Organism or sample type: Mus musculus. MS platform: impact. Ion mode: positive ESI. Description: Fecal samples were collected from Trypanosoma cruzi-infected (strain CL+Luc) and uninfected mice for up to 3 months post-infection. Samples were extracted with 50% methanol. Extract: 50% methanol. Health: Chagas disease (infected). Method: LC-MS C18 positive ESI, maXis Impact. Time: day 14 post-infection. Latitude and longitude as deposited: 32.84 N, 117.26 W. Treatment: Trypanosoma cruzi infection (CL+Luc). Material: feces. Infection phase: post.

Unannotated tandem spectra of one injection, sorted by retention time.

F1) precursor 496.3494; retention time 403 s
mass/charge,I [%]
86.102,5
104.112,24
125.004,7
184.077,100
185.081,7
313.277,5
478.330,4

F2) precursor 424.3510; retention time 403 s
mass/charge,I [%]
81.076,9
85.034,100
95.092,17
105.075,15
109.107,10
119.092,17
121.105,14
122.032,9
133.105,14
144.107,35
145.109,10
147.122,10
149.101,29
151.079,19
159.121,8
161.135,11
163.151,7
164.043,10
165.129,6
175.152,13
189.167,12
191.112,7
263.241,6
317.184,15
335.192,26
336.196,9
353.205,12
365.276,13

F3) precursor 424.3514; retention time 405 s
mass/charge,I [%]
69.078,5
85.034,97
91.060,5
93.075,9
95.091,9
97.108,5
105.074,7
107.092,5
119.091,5
123.121,8
133.106,8
135.122,6
144.106,18
145.106,5
147.122,12
149.100,100
149.136,5
150.104,6
151.081,12
175.115,11
189.132,25
191.109,5
201.130,8
203.146,9
257.193,6
317.184,8
335.192,25
353.204,18

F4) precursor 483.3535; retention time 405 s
mass/charge,I [%]
109.107,4
133.087,5
145.106,4
149.100,6
184.078,4
277.222,3
308.298,56
309.302,21
313.274,4
333.244,11
465.332,3
481.329,100

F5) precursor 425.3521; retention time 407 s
mass/charge,I [%]
81.077,6
85.035,49
95.091,6
119.090,7
121.105,6
123.123,10
133.106,7
135.122,9
144.108,13
145.105,11
149.101,100
150.104,11
161.137,10
175.117,9
189.131,44
190.135,8
191.111,7
199.153,6
201.131,6
201.167,6
203.148,10
215.145,6
215.183,6
309.262,19
310.263,10
355.269,12
356.270,9
425.346,17

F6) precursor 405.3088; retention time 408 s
mass/charge,I [%]
107.091,12
109.107,8
119.090,8
121.106,10
133.107,12
135.122,9
145.106,55
147.122,20
149.137,24
159.121,16
161.137,12
173.138,8
185.137,10
187.152,8
199.152,22
201.168,19
213.168,23
215.183,28
227.183,13
241.199,9
245.157,11
309.261,100
310.265,24
319.245,11
337.256,33
355.266,54
356.269,16
369.281,27

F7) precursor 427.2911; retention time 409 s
mass/charge,I [%]
85.034,10
95.091,3
107.091,4
121.106,6
135.120,4
147.121,5
149.101,100
149.135,5
150.104,12
151.080,4
159.123,3
175.115,14
176.121,3
189.132,52
190.135,6
191.110,3
203.146,11
424.341,12
425.348,8

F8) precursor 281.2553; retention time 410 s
mass/charge,I [%]
67.060,17
69.077,13
79.060,17
81.076,61
83.091,27
91.059,18
93.075,29
95.091,100
97.107,18
105.075,21
107.091,36
109.107,66
111.086,13
119.090,37
121.106,33
123.084,10
123.121,20
133.106,50
135.122,40
137.099,18
147.122,39
149.137,23
151.116,10
161.138,15
175.154,19
222.131,14
240.137,10
245.230,15

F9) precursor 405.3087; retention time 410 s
mass/charge,I [%]
107.091,12
119.091,9
121.106,14
133.105,14
145.106,51
147.121,20
149.137,22
159.120,17
161.137,15
173.137,11
185.138,10
187.152,11
199.152,28
201.167,21
213.167,21
215.183,31
227.183,12
241.198,10
245.157,11
309.261,100
310.263,26
319.246,10
337.254,33
338.259,10
355.266,52
356.270,14
369.279,23
373.276,9

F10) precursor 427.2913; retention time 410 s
mass/charge,I [%]
85.034,9
93.075,5
105.075,4
107.092,5
109.105,4
119.093,4
121.106,4
123.122,7
135.121,4
145.106,6
147.124,5
149.065,4
149.101,100
150.105,16
151.078,7
163.153,4
165.097,4
175.115,12
189.131,39
190.133,8
191.109,5
201.133,4
203.146,6
337.211,16
355.216,6
424.334,6
425.283,5
425.348,5

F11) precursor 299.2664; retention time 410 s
mass/charge,I [%]
69.077,17
79.061,19
81.075,61
83.091,43
91.060,21
93.075,33
95.091,100
97.070,19
97.107,49
105.075,24
107.091,47
109.106,68
111.122,11
119.090,33
121.106,51
123.122,25
133.106,54
135.121,51
147.121,39
149.137,33
151.116,11
161.137,34
163.153,17
165.132,11
175.152,18
189.169,13
245.230,13
263.241,13

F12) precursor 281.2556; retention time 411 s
mass/charge,I [%]
67.061,17
69.076,17
79.060,26
81.076,75
83.092,49
91.061,26
93.075,43
95.091,100
97.070,18
97.106,30
105.075,45
107.091,53
109.106,65
111.087,13
111.122,11
119.091,45
121.106,40
123.122,27
133.106,52
135.122,35
137.101,11
147.121,40
149.138,25
151.117,11
161.137,26
163.153,11
175.152,17
245.230,14

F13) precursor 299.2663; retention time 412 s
mass/charge,I [%]
67.061,12
69.076,24
79.060,22
81.076,50
83.092,44
91.060,18
93.075,34
95.091,100
97.070,15
97.106,52
105.075,26
107.091,47
109.106,53
119.091,32
121.106,42
123.122,21
133.106,52
135.122,39
137.101,10
137.137,10
147.121,41
149.137,28
151.117,12
161.136,25
163.153,16
175.152,14
245.230,14
263.240,17

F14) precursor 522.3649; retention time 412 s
mass/charge,I [%]
86.103,5
104.112,23
125.004,5
184.078,100
185.080,6
258.113,3
339.294,4
504.345,4
522.358,22

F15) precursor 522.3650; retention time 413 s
mass/charge,I [%]
86.103,4
104.113,25
125.005,5
184.078,100
185.081,6
339.294,5
504.347,4
522.358,20

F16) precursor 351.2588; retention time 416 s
mass/charge,I [%]
98.981,38
116.990,11
121.033,18
151.044,13
163.078,8
172.981,10
179.037,13
196.066,10
209.002,10
243.092,7
275.130,7
293.211,7
317.181,10
335.187,9
336.188,8
349.190,8
349.238,100

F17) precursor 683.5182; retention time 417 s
mass/charge,I [%]
138.059,16
204.089,41
242.285,10
317.216,13
337.230,9
349.234,14
351.252,29
352.253,36
355.179,13
368.247,13
598.912,10
680.478,19
681.284,12
681.377,19
681.418,26
681.492,100

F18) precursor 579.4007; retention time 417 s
mass/charge,I [%]
95.091,7
121.107,6
133.108,7
135.122,10
141.023,46
147.122,11
149.137,7
159.033,14
161.138,10
175.151,6
179.183,12
187.152,18
189.168,8
201.168,9
203.182,6
205.163,8
215.182,9
241.198,18
255.214,16
257.228,8
259.209,18
283.247,7
367.339,100
368.340,35
385.348,68
386.353,19
577.359,27
577.863,13

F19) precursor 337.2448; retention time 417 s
mass/charge,I [%]
81.076,4
95.090,4
111.049,5
123.049,100
124.052,6
133.069,3
137.065,6
163.081,4
277.221,9
293.254,10
305.215,12
319.198,6
321.243,5

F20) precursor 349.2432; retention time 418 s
mass/charge,I [%]
95.091,12
98.981,32
107.090,15
121.031,14
123.047,16
149.102,13
151.041,12
151.080,100
152.086,15
177.096,13
191.109,31
205.128,13
347.213,13

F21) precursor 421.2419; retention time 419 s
mass/charge,I [%]
81.077,10
107.092,13
109.105,8
123.089,8
146.988,53
147.123,8
149.100,15
157.109,8
159.120,21
174.141,9
189.133,8
203.047,13
221.054,25
321.148,100
322.153,8
337.202,9
355.217,17
419.184,45

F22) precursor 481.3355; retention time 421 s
mass/charge,I [%]
86.103,4
104.112,8
109.107,3
123.122,1
125.004,2
137.064,1
147.123,2
149.102,2
165.094,4
181.031,2
184.078,7
187.041,9
188.045,2
189.132,2
224.093,2
237.080,1
240.103,2
293.273,3
317.249,23
318.253,7
479.314,3
481.329,100

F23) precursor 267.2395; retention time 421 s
mass/charge,I [%]
91.060,34
95.091,35
97.034,31
109.068,29
110.070,32
121.106,37
179.147,28
197.158,94
211.173,100
225.189,57

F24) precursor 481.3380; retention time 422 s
mass/charge,I [%]
86.100,10
95.092,11
104.113,37
109.107,19
119.089,13
124.081,14
133.105,10
147.119,16
149.100,22
149.136,10
159.124,10
165.094,50
166.098,12
167.105,9
180.070,10
184.078,37
187.041,65
191.106,10
205.128,15
224.095,48
236.077,12
280.159,13
293.273,18
315.230,9
317.250,100
318.249,33
425.345,17
479.300,25

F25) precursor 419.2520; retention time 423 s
mass/charge,I [%]
95.090,16
105.076,10
107.089,13
121.106,10
133.108,9
135.121,21
146.987,9
147.122,21
149.102,11
149.136,9
159.121,10
161.138,18
163.155,9
169.089,10
175.151,13
181.090,10
182.061,11
187.152,8
189.168,10
191.074,11
197.085,100
203.111,10
219.106,12
221.085,11
231.106,18
243.213,10
321.148,13
399.329,10

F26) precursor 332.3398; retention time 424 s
mass/charge,I [%]
91.060,74
92.063,8
240.272,100
241.274,10

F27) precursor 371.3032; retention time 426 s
mass/charge,I [%]
81.076,29
93.076,40
95.091,74
105.075,51
107.090,76
109.106,75
119.090,61
121.106,89
133.105,100
135.122,97
145.107,43
147.121,99
149.101,33
149.137,84
159.122,47
161.137,92
163.151,38
175.153,54
177.131,32
185.135,29
187.153,61
201.168,55
209.158,31
211.152,38
215.184,69
261.188,39
321.261,30
339.274,29

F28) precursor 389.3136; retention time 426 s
mass/charge,I [%]
81.076,17
95.091,24
105.075,18
107.090,26
109.106,26
119.090,23
121.106,32
133.106,41
135.121,50
145.106,19
147.121,42
149.137,42
159.121,23
161.137,44
163.153,23
175.152,31
177.131,16
187.152,24
189.168,19
201.168,25
215.184,41
229.199,17
261.190,25
275.205,16
289.219,16
321.260,21
371.297,100
372.300,27

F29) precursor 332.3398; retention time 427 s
mass/charge,I [%]
91.060,71
92.063,5
240.273,100
241.276,13

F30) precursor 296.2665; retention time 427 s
mass/charge,I [%]
81.077,3
109.058,3
109.106,4
110.065,20
135.122,3
147.121,3
250.255,12
278.251,100
279.255,11

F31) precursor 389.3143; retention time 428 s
mass/charge,I [%]
81.076,18
93.076,21
95.091,36
105.075,19
107.090,38
109.107,32
119.091,31
121.106,36
133.106,45
135.121,64
145.107,17
147.122,59
149.137,43
159.122,25
161.137,49
163.153,26
175.153,27
187.153,25
189.169,17
201.169,25
215.184,38
229.200,21
243.215,19
261.189,29
321.262,21
339.272,20
371.297,100
372.300,22

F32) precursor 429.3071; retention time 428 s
mass/charge,I [%]
85.034,100
105.073,41
107.091,57
109.108,22
119.089,27
135.122,27
145.106,25
147.121,33
159.122,30
175.116,70
175.152,30
185.139,31
187.156,26
215.185,30
227.179,29
253.197,26
257.231,26
269.194,22
367.283,24
371.294,41
373.301,23
413.238,30
426.361,67
427.279,27
427.348,34

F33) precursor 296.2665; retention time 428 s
mass/charge,I [%]
69.078,3
81.078,6
95.091,4
107.088,4
109.106,5
110.065,14
111.068,3
121.105,5
133.105,4
145.104,4
147.120,4
149.137,4
250.257,14
251.260,4
278.203,3
278.253,100
279.255,13

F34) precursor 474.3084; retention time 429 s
mass/charge,I [%]
107.091,14
119.089,17
121.106,16
131.077,29
147.123,17
149.100,24
149.136,22
151.080,13
165.094,39
174.100,17
181.083,16
187.153,13
189.133,13
194.111,11
201.100,27
201.168,17
230.123,17
331.216,12
430.304,28
438.291,100
438.792,43
439.294,21
447.293,16
471.340,12

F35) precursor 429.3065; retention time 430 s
mass/charge,I [%]
79.060,5
85.035,19
109.108,6
121.106,8
135.120,5
147.122,6
149.137,7
151.077,12
161.139,8
163.121,5
173.135,6
175.119,6
175.154,7
215.182,11
243.214,7
411.318,6
426.357,7
427.287,13
427.361,11
429.301,100

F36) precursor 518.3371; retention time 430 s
mass/charge,I [%]
87.051,38
99.087,59
103.044,22
117.097,100
175.142,38
184.079,27
415.221,18
433.240,35
482.320,31
491.302,27
515.266,22
515.374,40
516.340,25
516.369,39

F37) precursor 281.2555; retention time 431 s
mass/charge,I [%]
69.040,1
81.077,2
83.053,1
85.034,1
91.059,1
93.075,2
95.091,3
97.033,2
99.048,1
107.091,2
109.070,2
109.107,2
111.050,1
119.089,1
121.107,1
123.086,1
125.064,2
145.108,1
147.121,2
149.026,1
155.111,1
191.148,1
211.173,3
223.171,2
225.189,11
226.193,1
239.207,2
281.251,100

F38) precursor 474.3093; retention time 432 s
mass/charge,I [%]
117.097,14
121.104,13
123.122,11
131.075,24
149.101,26
165.093,31
166.096,12
189.135,18
194.113,23
201.100,17
259.143,18
438.292,100
438.790,70
439.300,11

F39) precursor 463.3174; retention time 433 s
mass/charge,I [%]
107.091,6
109.108,5
131.075,10
145.103,5
149.102,15
151.080,100
152.084,8
161.105,6
191.110,13
199.154,7
205.126,7
389.252,6
403.233,6
413.346,5
461.333,5
463.315,7

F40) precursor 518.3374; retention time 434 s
mass/charge,I [%]
99.085,40
117.096,49
149.102,33
184.080,81
433.244,59
482.313,37
515.284,32
515.334,63
515.371,100
516.368,74

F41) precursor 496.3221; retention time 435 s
mass/charge,I [%]
116.075,2
117.095,4
123.121,3
135.122,2
155.015,5
184.077,5
331.171,2
389.261,2
467.310,4
467.814,3
493.298,2
493.326,3
494.299,2
496.316,100

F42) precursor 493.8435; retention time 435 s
mass/charge,I [%]
86.100,41
98.986,39
116.076,49
117.059,34
117.094,34
119.090,46
131.072,33
133.108,32
155.015,100
165.096,40
184.076,82
331.215,38
467.311,88
467.812,35
477.299,37
491.282,59
492.327,35

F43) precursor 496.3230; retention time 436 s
mass/charge,I [%]
95.090,12
98.991,13
104.112,11
117.079,11
155.015,100
161.137,12
165.097,12
184.076,34
194.098,17
331.174,15
389.213,13
413.309,11
447.258,29
467.311,13
467.815,12
493.301,24
493.352,19
494.288,12
494.359,16

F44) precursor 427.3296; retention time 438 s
mass/charge,I [%]
81.076,3
109.106,5
123.088,3
123.120,4
133.104,4
135.084,6
135.123,7
147.122,4
149.100,9
149.137,5
151.080,100
152.082,11
165.095,5
175.115,8
177.094,5
191.110,23
205.127,7
339.219,3
357.237,4

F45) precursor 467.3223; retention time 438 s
mass/charge,I [%]
109.105,1
149.101,1
151.079,4
152.085,1
153.091,1
194.132,2
317.248,23
318.252,5
464.292,1
464.321,1
465.302,5
467.315,100

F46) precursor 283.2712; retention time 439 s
mass/charge,I [%]
69.077,6
79.060,4
81.076,10
83.054,4
83.091,11
85.107,3
93.075,14
95.091,17
97.070,8
97.107,9
105.075,3
107.090,14
109.106,9
111.086,5
111.122,3
121.106,15
125.100,4
135.121,14
139.117,6
149.137,11
153.132,5
163.152,6
177.167,4
211.174,6
225.189,10
247.245,3
281.251,100

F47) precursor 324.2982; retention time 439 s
mass/charge,I [%]
62.066,8
67.061,29
69.076,14
79.060,16
81.076,63
83.091,11
91.060,20
93.074,18
95.091,100
96.095,12
105.049,9
105.076,16
107.091,32
109.106,33
119.090,14
121.106,15
123.121,16
133.106,25
135.122,13
137.138,10
147.121,13
149.138,12
161.137,17
245.232,11
263.240,17
293.216,18
306.283,90
307.271,26

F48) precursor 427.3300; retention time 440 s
mass/charge,I [%]
109.106,3
123.122,4
135.122,6
151.080,100
152.082,10
153.132,3
161.136,3
165.094,5
177.096,6
191.111,23
192.113,3
205.127,10
339.223,5
357.233,4

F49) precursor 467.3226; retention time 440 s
mass/charge,I [%]
123.122,2
149.102,4
189.131,3
193.120,1
194.129,2
315.232,1
317.248,23
318.251,5
413.342,1
465.301,11
467.316,100

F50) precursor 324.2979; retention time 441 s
mass/charge,I [%]
62.067,15
67.061,26
69.076,9
79.060,19
81.076,81
83.091,13
91.059,20
93.076,32
95.091,100
98.065,8
105.075,22
107.091,22
109.107,47
119.090,22
121.106,17
123.122,17
133.106,22
135.122,15
137.138,11
147.122,18
161.138,11
175.152,8
186.226,10
245.230,9
263.241,9
306.282,78
307.269,25
324.293,9

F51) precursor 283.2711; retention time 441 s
mass/charge,I [%]
69.076,11
79.060,5
81.076,10
83.054,5
83.092,11
91.060,5
93.076,11
95.091,10
97.070,9
97.106,13
107.091,13
109.070,4
109.105,6
111.085,5
111.123,3
119.090,3
121.107,13
125.102,4
135.121,11
139.116,7
149.137,14
163.154,9
167.111,5
211.171,4
225.190,11
239.203,5
247.250,3
281.251,100
